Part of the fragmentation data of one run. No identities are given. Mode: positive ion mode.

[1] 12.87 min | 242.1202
234.7441 0.19
225.0587 0.44
224.1415 0.83
218.9987 0.16
214.1847 0.07
201.0950 0.30
199.8687 0.41
196.0509 0.23
193.2141 0.10
184.1525 0.18
183.0800 0.56
181.9261 1.00
174.1704 0.12
169.1278 0.11
133.0869 0.14
127.0874 0.17
123.1258 0.11
80.9188 0.16

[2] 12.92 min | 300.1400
283.0232 1.00
282.2747 0.92
272.3245 0.21
266.2416 0.13
265.3149 0.22
258.1963 0.22
254.2042 0.13
253.0045 0.21
250.9142 0.20
240.9191 0.44
240.2181 0.21
227.2356 0.17
213.1580 0.08
165.0780 0.07
150.0499 0.09
124.1652 0.09
114.1220 0.16
103.0742 0.07

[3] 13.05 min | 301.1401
301.1356 1.00
284.1871 0.05
283.2814 0.05
259.2561 0.03
255.0670 0.05
245.0300 0.07
240.2350 0.60
231.2386 0.03
213.0499 0.05
191.1068 0.04
173.1043 0.02
97.0344 0.02

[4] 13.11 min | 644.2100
627.3426 0.14
626.4971 0.22
625.5776 0.06
609.0444 0.24
594.9973 1.00
593.7310 0.12
559.0572 0.13
508.1310 0.07
459.1913 0.14
447.0560 0.27
372.9964 0.35
372.0448 0.13
371.0754 0.19
356.9450 0.24
356.0342 0.07
355.0309 0.18
225.1082 0.11
223.0755 0.08

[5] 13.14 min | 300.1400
283.2317 1.00
280.3000 0.05
264.1890 0.08
254.1656 0.17
247.2780 0.09
245.0782 0.11
241.1374 0.13
225.2501 0.19
196.1837 0.05
185.1378 0.15
183.0495 0.05
168.0401 0.19
164.8515 0.04
162.1903 0.07
142.0980 0.14
110.1056 0.11
106.0897 0.09
100.0325 0.05

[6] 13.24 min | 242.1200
225.2354 0.41
224.2747 1.00
214.0990 0.09
207.1746 0.07
199.9628 0.49
196.1896 0.27
186.0061 0.07
183.0488 0.17
181.9951 0.95
178.9554 0.07
169.0673 0.25
156.1455 0.24
155.1785 0.07
128.9779 0.13
113.1435 0.09
112.0607 0.08
111.0499 0.06
81.0328 0.18

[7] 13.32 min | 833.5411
822.1848 0.35
816.5934 0.98
815.3911 0.64
791.0341 0.35
775.4029 0.41
774.3767 0.32
773.5935 0.78
759.3386 0.28
749.0017 0.55
748.0840 0.69
698.2201 0.37
697.2236 0.26
648.3680 0.40
533.2500 0.57
417.0742 0.26
356.0266 1.00
355.0202 0.46
280.9728 0.32

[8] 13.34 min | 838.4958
838.4967 0.23
805.4990 0.19
763.4538 0.14
620.3292 0.10
602.3229 0.03
601.3476 1.00
600.3377 0.03
561.2800 0.31
402.1629 0.14
384.1525 0.04
383.1815 0.06
382.1734 0.08
370.1734 0.13
270.1827 0.19
241.1561 0.25
219.1741 0.11
164.0067 0.13
152.0065 0.13

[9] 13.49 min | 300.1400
283.1930 1.00
282.1777 0.46
280.1802 0.07
258.1644 0.16
256.8828 0.05
244.2306 0.08
242.0475 0.11
240.1691 0.06
238.9472 0.06
216.0058 0.07
207.1017 0.09
204.1867 0.15
200.1324 0.10
189.1332 0.05
186.0478 0.08
166.1967 0.19
152.0924 0.07
114.1003 0.08

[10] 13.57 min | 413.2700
396.3556 0.04
395.2415 0.19
354.7468 0.03
329.0004 0.04
302.1287 0.08
301.2325 1.00
265.1944 0.04
188.9623 0.04
171.0066 0.05
127.0502 0.04
110.0998 0.07
109.0612 0.07

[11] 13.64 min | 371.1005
355.0699 0.89
339.0385 0.04
299.0611 0.07
285.0097 1.00
281.0508 0.10
268.9786 0.04
266.9990 0.65
149.0447 0.06

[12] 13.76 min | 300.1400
284.0415 0.06
283.2405 1.00
282.2842 0.51
258.2549 0.13
256.1591 0.10
254.1229 0.09
245.0896 0.09
243.0784 0.11
226.1050 0.16
218.1487 0.06
213.2649 0.09
207.0092 0.06
199.0035 0.08
183.0897 0.15
176.2053 0.11
168.0889 0.10
143.1415 0.17
138.1197 0.07

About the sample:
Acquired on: LTQ Velos ETD
This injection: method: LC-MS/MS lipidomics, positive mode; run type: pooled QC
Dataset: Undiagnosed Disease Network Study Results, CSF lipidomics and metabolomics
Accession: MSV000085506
